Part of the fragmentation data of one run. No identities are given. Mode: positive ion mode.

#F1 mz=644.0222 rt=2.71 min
#m/z	I(rel)
134.0900	482
217.0022	318
219.0082	341
251.8726	353
260.9194	353
363.0324	341
395.2273	365
418.3592	412
448.2524	329
467.1006	341
469.1740	412
471.8401	341
482.8448	353
515.8525	412
533.0793	329
552.4692	353
592.6509	341
602.0170	600
608.8661	388
617.9703	329
622.0355	506
640.9966	1000

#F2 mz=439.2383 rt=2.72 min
#m/z	I(rel)
105.1180	69
119.0469	94
147.0443	1000
204.1031	411
205.1038	131
221.1259	96
239.2314	85
258.0811	67
274.1948	181
275.1753	291
290.9721	73
292.2057	911
293.1984	257
298.1116	96
357.1191	73
369.9880	71
379.0199	71
406.1549	89
421.2082	87
424.1635	67
431.0128	76
439.2421	440

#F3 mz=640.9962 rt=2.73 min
#m/z	I(rel)
147.0469	195
268.9928	195
283.0123	228
284.9679	220
296.9406	203
329.9876	244
374.9568	252
377.8205	260
384.9479	195
393.9670	293
460.8982	244
461.4903	268
488.2026	293
520.4872	293
543.5710	244
550.0994	211
560.9283	203
602.0233	1000
603.0265	277
622.0356	195
632.0024	220
633.2781	211

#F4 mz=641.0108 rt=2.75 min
#m/z	I(rel)
110.0740	187
137.0765	187
243.9420	174
261.0600	194
263.9525	155
268.9260	168
324.9567	161
347.1764	168
371.9639	142
390.1859	213
445.0063	303
472.8082	206
475.0812	155
506.0466	161
514.2294	148
518.0091	200
520.8763	161
602.0115	258
609.8812	187
614.1684	181
621.4244	174
641.0016	1000

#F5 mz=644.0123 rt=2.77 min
#m/z	I(rel)
144.0681	65
294.1060	58
325.1976	58
330.9205	69
331.7912	85
388.2245	67
394.9563	62
456.7201	58
475.1011	89
477.1018	58
484.2179	71
508.2967	82
513.0309	67
557.7493	67
602.0282	116
603.0323	80
612.6775	67
618.0289	60
622.0276	60
640.9993	276
641.5050	87
644.0126	1000

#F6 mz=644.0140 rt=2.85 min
#m/z	I(rel)
126.0395	35
153.0684	48
181.0471	41
279.9857	45
289.9321	48
314.0843	38
315.9686	37
397.2426	41
430.8331	38
436.0157	41
455.9914	48
477.9620	58
490.8188	37
512.5487	37
553.2689	35
589.8826	37
602.0251	76
622.0292	51
640.6549	38
641.0134	117
641.4926	42
644.0121	1000

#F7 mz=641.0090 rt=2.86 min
#m/z	I(rel)
182.0913	209
201.1221	183
210.9196	170
236.8851	163
243.9365	183
259.1378	190
296.9286	222
297.8779	196
300.9896	183
316.9828	163
433.1324	183
478.1223	170
520.6634	248
546.4910	170
580.6814	190
582.0097	255
593.3337	196
593.6652	209
602.0260	791
604.0615	170
637.9661	190
641.0140	1000

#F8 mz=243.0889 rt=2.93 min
#m/z	I(rel)
113.0061	273
125.0974	303
130.0514	349
136.9344	349
145.0783	288
169.0129	258
172.0824	530
182.0726	470
183.1721	303
185.0418	242
189.9483	364
198.0642	864
207.0269	394
214.9505	409
216.0763	1000
223.0543	242
230.0874	334

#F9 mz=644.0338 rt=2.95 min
#m/z	I(rel)
229.1191	288
244.0431	205
409.8150	205
429.6843	258
459.3606	220
463.5017	265
477.9889	242
482.9005	235
491.0350	212
511.0187	220
518.7631	265
542.7980	220
547.5583	205
553.8418	273
602.0273	1000
608.9968	235
615.6013	220
637.3521	273
640.9618	220
641.0061	871
641.3163	371
642.0883	212

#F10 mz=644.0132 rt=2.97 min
#m/z	I(rel)
199.9640	29
248.9823	26
355.1263	39
371.0968	27
393.1988	30
472.0013	35
482.9909	27
497.9963	27
499.9072	27
525.1057	37
542.0112	34
572.0139	27
591.3629	28
599.0645	28
602.0196	66
603.0271	41
622.0069	33
623.0249	32
641.0036	248
641.1577	27
641.5084	56
644.0115	1000

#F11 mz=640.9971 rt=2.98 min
#m/z	I(rel)
188.9519	171
215.1346	343
252.1996	229
298.9933	179
322.3578	229
326.2085	236
333.9472	186
339.2194	179
349.2096	186
398.3404	214
448.7746	186
472.0815	179
477.5833	243
478.0050	236
496.2812	279
499.0609	214
557.1219	200
575.0370	207
578.7322	207
586.4775	286
620.3210	186
641.0039	1000

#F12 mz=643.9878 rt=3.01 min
#m/z	I(rel)
162.9523	238
226.1013	248
229.1577	257
246.9188	307
254.9300	277
342.0594	238
367.9410	228
368.8788	267
399.9713	307
406.9859	287
438.9867	248
457.9839	238
458.1187	277
474.7818	337
476.9222	228
490.5469	238
513.4517	267
553.0598	228
558.7642	238
558.9990	238
602.0285	1000
640.9942	822

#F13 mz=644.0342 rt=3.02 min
#m/z	I(rel)
206.0137	196
243.9457	188
282.0182	188
292.0012	203
304.9390	239
309.9554	225
328.8698	261
338.0252	210
429.0226	232
431.0685	217
445.1468	225
458.0008	203
485.7957	246
502.7737	290
522.0091	210
569.9949	210
581.4083	188
587.2515	254
602.0051	500
602.9371	196
641.0038	1000
641.4283	217

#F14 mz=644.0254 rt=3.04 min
#m/z	I(rel)
157.0581	242
214.9109	220
252.9487	197
297.8329	288
318.7327	197
319.0414	242
319.1168	205
438.0404	220
467.0746	220
471.9120	242
489.8234	197
495.5597	212
525.4259	197
538.2220	220
565.9185	227
590.6681	258
601.9808	197
602.0258	621
622.0160	212
636.5995	197
637.9553	273
641.0062	1000

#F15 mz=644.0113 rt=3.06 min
#m/z	I(rel)
234.0051	30
310.0155	29
343.0153	29
368.9144	40
386.0568	30
419.8336	31
438.8575	32
444.7260	47
455.9755	30
493.4694	30
497.3585	35
518.0465	34
549.4388	29
574.0805	33
574.5309	38
602.0224	159
603.0323	36
625.2418	33
626.0231	29
627.0564	31
640.9971	261
644.0087	1000

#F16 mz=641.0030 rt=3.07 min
#m/z	I(rel)
215.1054	216
237.9964	252
246.9162	187
254.8690	180
290.9758	187
292.9789	237
302.8966	259
317.9935	201
345.1241	223
360.8805	273
381.0234	194
387.0576	180
408.8857	209
426.2128	173
490.5617	180
588.9433	180
598.4461	194
600.8716	180
602.0206	331
603.0436	302
630.0498	295
641.0106	1000

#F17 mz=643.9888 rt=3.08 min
#m/z	I(rel)
151.0892	197
214.1258	211
227.1729	183
251.8694	239
265.9493	282
336.1503	331
339.1940	197
353.9604	197
387.9221	218
391.0516	211
435.9776	310
443.9623	225
471.2593	190
493.4659	190
523.7188	190
559.9053	190
582.0173	218
598.4233	211
602.0205	521
641.0006	1000
641.5012	768
642.0259	303

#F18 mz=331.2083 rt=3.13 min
#m/z	I(rel)
109.1011	66
149.0621	70
162.0791	66
189.0542	202
199.1130	63
205.0000	83
213.9604	79
222.9401	73
258.0574	70
260.0207	63
268.1131	66
269.0641	53
269.1752	60
281.9362	63
288.1360	63
294.6838	86
301.1340	79
319.0834	70
321.1068	70
328.8388	56
329.1931	215
331.2048	1000

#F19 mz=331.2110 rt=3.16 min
#m/z	I(rel)
86.1028	75
101.9529	64
122.9720	59
123.0424	84
125.8624	92
134.9298	56
149.0571	67
150.0621	89
195.0300	86
207.9870	103
234.9762	61
251.0894	59
253.1991	61
256.0546	70
260.0948	95
308.9002	70
309.9907	72
311.7371	61
312.2596	78
323.1510	106
329.2307	86
331.2097	1000

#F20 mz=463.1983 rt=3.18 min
#m/z	I(rel)
115.0563	184
115.9596	92
143.0457	148
147.0423	89
189.0551	558
190.0623	125
208.1115	148
212.9964	98
232.9197	85
243.1201	98
249.9329	105
275.1503	623
276.1515	144
277.1436	95
283.8493	95
303.1367	85
333.9151	85
361.0777	92
416.1856	85
419.4185	161
432.4832	98
463.1951	1000

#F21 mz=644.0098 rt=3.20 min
#m/z	I(rel)
110.0691	19
266.9364	28
281.1420	19
391.1554	19
419.2083	19
434.9274	19
455.9897	19
470.1724	29
472.4548	19
517.9741	24
519.9482	28
573.9453	21
585.1945	20
602.0250	37
602.8511	20
619.9610	19
622.0246	31
640.3379	28
640.9998	229
641.5105	48
642.0213	22
644.0125	1000

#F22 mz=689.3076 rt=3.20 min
#m/z	I(rel)
86.0954	160
120.0806	300
130.0608	220
136.0760	495
167.0264	160
169.0605	145
191.1221	205
193.0640	155
252.1358	155
302.8689	140
314.1924	155
439.4376	155
498.1498	150
513.2725	160
523.2203	140
631.3306	225
678.5457	160
679.9022	205
681.2137	170
683.5039	150
686.1152	180
689.3058	1000

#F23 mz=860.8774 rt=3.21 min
#m/z	I(rel)
140.0636	265
159.0961	282
226.1182	193
237.1159	171
254.1500	287
304.9730	199
309.0211	193
387.3889	232
540.9183	188
632.3043	210
656.4536	216
684.6023	182
742.2222	193
749.9781	210
778.0124	216
829.0021	177
832.8937	182
848.3431	177
850.2670	193
851.1296	210
855.3690	177
860.8777	1000

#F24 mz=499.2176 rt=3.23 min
#m/z	I(rel)
99.9898	76
115.0554	192
133.0668	76
134.0714	72
147.0425	132
161.0577	163
172.0982	63
189.0534	1000
190.0605	121
214.0972	78
242.1051	63
248.9911	65
258.1230	81
275.1523	356
276.1480	132
319.9372	76
359.2606	72
406.4462	85
463.1978	655
464.2021	123
465.2226	87
485.2091	101

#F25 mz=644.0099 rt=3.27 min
#m/z	I(rel)
115.0847	70
136.0813	52
147.0404	68
232.1611	73
243.9487	49
301.1906	49
302.0454	56
322.3426	50
360.2351	63
381.0818	47
394.9605	52
414.9796	54
433.9945	49
506.0864	57
540.0183	71
600.9664	57
602.0223	92
622.0385	49
637.9863	106
641.0102	283
641.5097	77
644.0104	1000

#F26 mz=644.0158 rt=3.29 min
#m/z	I(rel)
275.1281	33
294.9359	33
311.0219	42
335.7071	39
387.1446	36
388.9181	36
501.1566	39
517.9995	33
521.2065	37
539.8966	35
565.3472	39
572.3925	34
583.0236	40
583.6794	35
584.0157	32
589.2831	33
602.0248	137
622.0279	37
640.2839	44
641.0027	111
641.5025	34
644.0110	1000

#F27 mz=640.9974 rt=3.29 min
#m/z	I(rel)
149.0645	178
152.0748	117
171.0804	106
189.0542	299
273.0121	121
331.8826	155
347.7030	117
393.2527	121
412.1128	144
434.9695	114
438.1445	117
465.4730	117
468.8776	125
487.7796	117
518.0200	155
523.3316	121
541.9819	102
573.1823	114
602.0278	303
622.0441	140
624.0574	106
640.9946	1000

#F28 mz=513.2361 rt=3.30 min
#m/z	I(rel)
115.0555	120
131.0038	74
136.0629	81
147.0437	150
162.0722	78
171.0467	90
189.0558	389
191.2431	78
240.1281	71
258.1204	277
275.1499	500
276.1569	182
301.1320	81
335.8568	76
370.1287	78
383.1497	74
408.0645	90
463.1965	1000
464.2094	161
465.2081	147
475.7506	94
510.2414	90

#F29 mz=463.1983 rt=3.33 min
#m/z	I(rel)
115.0542	77
133.0656	49
143.0499	45
147.0439	83
161.0610	90
171.0456	66
189.0549	1000
190.0575	82
191.0812	38
258.1253	132
259.1264	46
260.1382	46
275.1508	663
276.1534	75
277.1665	267
463.1981	427

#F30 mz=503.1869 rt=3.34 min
#m/z	I(rel)
116.0590	140
147.0280	125
161.0625	115
189.0567	411
190.0559	137
235.0204	87
264.8826	109
275.1486	187
276.1573	103
324.0751	106
339.1458	90
355.0663	100
364.9841	81
411.9991	97
417.0869	87
434.0506	81
442.1667	90
465.2073	122
467.2000	93
485.1790	1000
486.1843	545
487.1861	106

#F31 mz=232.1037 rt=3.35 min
#m/z	I(rel)
82.0677	40
103.0205	50
115.0526	169
118.0832	51
123.0421	155
123.0716	60
128.9671	56
143.0471	68
145.0702	40
147.0461	122
148.0766	43
154.0478	43
161.0619	132
171.0520	43
178.0051	43
188.0867	85
189.0557	1000
191.0950	84
191.1873	48
192.0739	43
215.0251	42
216.1165	53

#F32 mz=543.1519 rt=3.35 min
#m/z	I(rel)
160.9671	98
171.0480	116
188.0463	74
189.0535	1000
190.0597	100
225.0907	79
258.1234	298
259.1300	95
269.0066	284
275.1500	572
277.1458	88
279.1543	74
301.9424	74
410.0889	84
452.1444	72
463.2005	537
464.2025	114
465.2000	114
466.2211	79
471.9907	72
486.7576	86
529.6377	86

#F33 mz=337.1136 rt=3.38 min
#m/z	I(rel)
98.0636	945
110.0576	833
119.0869	806
123.0103	889
136.9209	667
146.0812	722
147.0317	583
148.0473	1000
162.1141	694
166.0847	778
191.1072	806
224.9448	778
226.9836	667
257.1400	694
259.1153	667
270.1049	639
277.1138	556
291.0114	833
292.8732	556
321.2243	639
326.1744	611
331.2198	722

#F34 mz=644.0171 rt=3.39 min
#m/z	I(rel)
109.0331	51
190.0568	50
204.9736	46
310.0919	45
387.2443	46
461.2433	40
463.2028	59
464.9471	40
488.9548	42
492.7369	46
539.3873	45
579.1390	40
602.0233	89
609.3356	40
620.3616	40
627.9595	43
630.5729	40
640.0385	42
640.9992	216
641.1791	59
641.4835	82
644.0103	1000

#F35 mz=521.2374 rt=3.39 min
#m/z	I(rel)
126.0897	75
143.0461	189
161.0594	73
162.0614	106
163.0690	70
171.0435	104
189.0564	1000
190.0560	163
208.1081	98
258.1257	158
275.1527	199
298.1440	104
331.1553	70
331.1870	86
333.1900	137
338.9178	73
345.3956	70
407.2601	73
410.6559	78
463.1885	101
510.2097	88
521.2352	640

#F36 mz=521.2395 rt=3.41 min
#m/z	I(rel)
115.0535	71
133.0630	43
143.0485	52
144.0571	31
147.0456	55
161.0617	102
171.0456	119
189.0063	30
189.0546	830
190.0574	171
191.0873	33
216.1143	31
258.1250	96
260.9617	40
275.1481	217
276.1557	89
298.1566	173
315.1785	91
333.1866	74
463.1946	99
503.2433	80
521.2408	1000

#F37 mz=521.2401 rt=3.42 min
#m/z	I(rel)
108.0797	42
115.0513	43
143.0491	76
147.0440	88
161.0603	56
171.0455	52
189.0548	823
190.0583	126
258.1245	105
259.1252	31
275.1520	214
276.1535	36
298.1526	51
315.1813	94
333.1946	127
463.1980	196
464.1989	52
503.2270	59
504.2354	28
521.2395	1000

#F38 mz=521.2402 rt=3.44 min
#m/z	I(rel)
108.0809	36
115.0513	42
133.0662	63
143.0486	36
147.0447	86
161.0600	97
171.0448	91
189.0551	981
190.0578	134
258.1240	176
275.1506	279
276.1552	62
298.1573	52
315.1842	72
333.1960	91
463.1992	206
464.1985	85
503.2316	51
521.2410	1000

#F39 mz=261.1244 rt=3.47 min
#m/z	I(rel)
85.0711	66
92.0550	68
108.0850	66
115.0553	132
123.0446	102
126.0075	68
133.0613	66
143.0465	81
147.0402	124
163.0887	76
171.0440	149
189.0301	107
189.0556	1000
190.0584	168
191.0829	144
201.0590	68
209.1115	81
217.1170	81
225.9536	68
232.1016	210
258.0757	63
258.1273	290

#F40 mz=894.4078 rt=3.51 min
#m/z	I(rel)
86.0943	88
128.0778	70
131.1102	74
136.0788	80
174.0769	78
241.0945	108
242.0618	96
273.1407	86
291.1001	82
313.1240	76
492.1824	76
583.9080	70
742.0973	74
798.3864	84
825.7643	76
860.3724	100
866.7357	102
876.0613	102
877.7569	74
888.0668	218
888.4037	222
894.4009	1000

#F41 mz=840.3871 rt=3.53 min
#m/z	I(rel)
86.0969	150
115.0508	58
129.1011	209
136.0746	202
141.1030	77
153.0685	61
184.0778	79
212.0689	95
226.1482	61
239.0841	74
241.0558	58
241.0914	85
244.1718	134
260.2072	61
300.0833	85
325.9248	61
342.0212	56
434.1430	62
440.1669	69
453.2895	65
591.2484	66
840.3882	1000

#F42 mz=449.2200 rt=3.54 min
#m/z	I(rel)
117.0745	62
124.9915	53
140.0546	49
173.0588	1000
174.0649	163
188.9083	51
189.0530	51
207.0731	59
214.1724	64
246.9179	49
255.9843	70
258.1286	70
261.1552	55
269.9788	49
275.1519	93
277.1656	212
339.4036	74
380.6686	57
381.0811	57
386.0439	74
431.1044	72
449.2197	377

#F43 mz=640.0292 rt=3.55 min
#m/z	I(rel)
87.0554	177
129.1021	186
136.0774	111
189.0542	339
193.9703	82
208.0786	95
224.0683	95
258.1236	82
275.1476	164
337.6817	77
430.9857	77
453.2251	82
463.1996	250
516.1774	84
602.0089	118
607.5261	80
615.5245	93
620.7601	118
626.4768	116
635.5222	161
635.7695	125
640.0313	1000

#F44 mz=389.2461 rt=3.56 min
#m/z	I(rel)
118.0837	431
140.1444	385
169.0560	508
170.9396	339
189.0049	400
190.9800	462
207.1383	462
208.9607	369
223.9482	369
224.0095	446
229.0174	323
244.9377	369
268.0320	446
307.3315	492
311.8735	508
331.9632	385
333.9535	339
342.4150	323
348.0052	416
350.9925	492
378.9941	431
387.2419	1000

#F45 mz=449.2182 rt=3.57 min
#m/z	I(rel)
90.0680	69
117.0584	63
121.0982	57
145.0632	115
173.0586	1000
174.0629	194
185.0946	63
205.1315	65
258.0198	65
258.1263	65
275.1408	79
277.1665	141
299.0859	59
299.1365	67
350.8364	67
388.9749	55
405.2189	95
429.0242	57
432.1100	63
447.2039	168
447.2567	63
449.2196	733

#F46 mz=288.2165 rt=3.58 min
#m/z	I(rel)
84.9620	114
85.0272	440
124.9878	81
127.1113	72
157.0098	68
169.0113	104
188.9919	62
191.1529	153
225.1665	65
226.9664	68
229.1464	173
230.9923	68
234.2229	124
242.8998	65
243.1768	94
247.1796	107
252.1733	65
260.0226	75
265.0205	111
273.0030	68
274.9543	59
288.2192	1000

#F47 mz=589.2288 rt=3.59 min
#m/z	I(rel)
148.0943	105
161.0597	108
171.0445	143
189.0556	1000
190.0549	122
257.1392	169
258.1211	324
275.1491	537
276.1583	204
338.1066	125
343.1649	604
344.1750	140
429.0609	99
463.1966	443
464.2007	166
465.1974	140
468.6545	122
481.2478	96
489.9488	102
530.1992	99
586.0388	96
589.2275	703

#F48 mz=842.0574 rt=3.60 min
#m/z	I(rel)
86.0957	43
87.0546	40
88.0384	54
129.1021	68
136.0755	42
244.1663	41
840.0526	730
840.3873	1000

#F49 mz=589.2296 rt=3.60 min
#m/z	I(rel)
133.0665	88
147.0500	85
161.0579	298
189.0564	1000
189.0865	80
191.0838	114
215.1405	90
221.0909	85
240.1030	80
258.1281	338
259.1320	152
275.1485	665
327.0708	93
335.9682	128
343.1654	465
401.1739	117
453.7789	133
463.1949	792
464.2134	112
465.1898	85
541.7339	106
589.2326	963

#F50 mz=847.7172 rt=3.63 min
#m/z	I(rel)
87.0540	178
129.1015	244
214.1235	140
224.0694	122
229.1207	140
244.1648	137
361.1290	128
413.1814	110
428.2050	131
511.2719	113
538.2913	107
622.0352	113
631.3960	137
653.7505	116
702.5360	119
807.9739	122
840.7319	134
843.3555	146
845.3906	253
845.7327	178
846.0553	572
847.7106	1000

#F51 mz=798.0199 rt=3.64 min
#m/z	I(rel)
84.0829	161
86.0966	307
116.0678	152
129.1011	1000
130.1044	230
136.0745	435
137.0795	106
199.0819	106
224.2506	109
242.0563	121
251.1767	109
299.0854	112
300.1090	134
300.1410	109
341.1288	149
439.0994	124
729.9350	109
735.6899	152
788.0325	130
788.3669	155
793.3774	118
798.0297	419

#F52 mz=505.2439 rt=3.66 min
#m/z	I(rel)
155.0627	143
173.0585	1000
174.0585	261
183.9856	87
189.0600	115
201.1598	93
203.0860	93
258.1204	326
259.0766	90
275.1515	99
306.9175	87
335.6651	90
338.2171	99
399.0997	87
427.1323	93
447.1948	161
454.2500	93
458.5367	99
481.0182	99
487.2314	102
503.1945	106
505.2443	419

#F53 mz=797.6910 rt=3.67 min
#m/z	I(rel)
84.0788	84
86.0926	138
88.0417	101
91.0554	76
129.1022	1000
130.1065	157
136.0738	232
241.0911	75
242.1833	95
259.1091	72
304.1291	75
430.2168	73
622.0311	126
738.2294	67
743.0149	89
743.9924	89
759.6719	73
788.0160	73
788.3535	69
788.6877	194
789.0252	149
797.6941	772

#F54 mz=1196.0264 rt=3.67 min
#m/z	I(rel)
116.0707	119
129.1000	150
182.0518	106
241.0855	122
299.1516	119
358.1464	156
412.8580	137
424.1641	137
431.1753	131
493.2072	106
585.2765	141
613.2728	119
622.0258	184
848.8267	141
884.3061	119
931.8873	109
981.9039	159
982.6044	122
1138.9885	113
1139.9884	162
1182.0309	244
1196.0284	1000

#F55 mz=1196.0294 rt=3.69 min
#m/z	I(rel)
129.0995	210
136.0737	102
214.1129	127
218.0555	145
242.0579	102
254.1504	108
325.1360	139
356.1009	309
386.1545	122
401.1240	122
402.1684	119
402.8523	136
585.2863	102
678.2943	105
782.8004	147
1101.4661	139
1109.9675	116
1128.5781	119
1138.4786	150
1140.0125	113
1182.0447	164
1196.0223	1000

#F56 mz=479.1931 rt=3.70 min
#m/z	I(rel)
129.1025	40
133.0596	75
147.0455	101
173.0683	43
187.1106	45
189.0511	441
190.0587	74
256.0471	46
266.8795	42
273.1512	55
274.1194	47
290.9449	41
291.1099	121
291.1475	1000
292.1393	105
330.9366	42
335.9342	49
434.1010	45
441.0645	46
448.7552	42
462.2007	42
479.1903	70

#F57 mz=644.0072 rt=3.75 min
#m/z	I(rel)
237.0441	80
243.0404	83
249.1442	68
304.0459	75
305.1577	85
339.9984	73
341.1714	70
347.9816	63
350.0574	121
453.1178	63
465.2018	68
517.1434	68
521.6970	70
559.9354	88
564.9208	65
578.2845	68
602.0269	151
622.0157	90
637.9546	90
640.5219	80
640.9963	229
644.0124	1000

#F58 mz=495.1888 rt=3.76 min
#m/z	I(rel)
105.0737	62
115.0472	53
136.9203	47
154.9886	44
161.0589	62
184.0529	55
189.0549	1000
190.0553	105
191.0780	68
192.0654	96
200.1024	44
262.1291	47
287.8444	55
305.1370	49
307.1400	418
308.1337	46
313.1943	49
322.0838	56
396.1608	55
440.5024	47
453.4428	47
455.8737	47

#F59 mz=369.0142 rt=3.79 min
#m/z	I(rel)
115.0582	557
141.1796	494
156.9973	519
163.1092	405
238.9794	405
247.9284	772
247.9911	494
253.9599	342
254.9272	392
294.9452	380
308.9949	380
314.1505	354
321.9489	418
331.9572	354
337.0570	519
339.0037	1000
341.1924	392
351.0146	456
353.9334	620
355.9662	494
359.2489	620
360.0062	481

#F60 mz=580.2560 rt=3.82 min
#m/z	I(rel)
133.0646	60
143.0520	91
147.0464	88
161.0622	101
168.0785	70
171.0458	111
185.1098	105
186.1096	70
189.0557	1000
190.0588	74
258.1242	280
275.1479	542
276.1258	54
345.1719	89
463.1960	932
464.1297	57
464.2086	169
501.8275	55
551.2224	314
552.2255	111
577.6533	58
580.2551	216

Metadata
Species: Homo sapiens
Mass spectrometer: impact
Extract: ethanol-water (9:1)
Time: day 0
Clinical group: healthy
Material: feces
Method: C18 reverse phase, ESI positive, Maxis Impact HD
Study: Malawi Legume Study
Tags: Stool, metabolomics
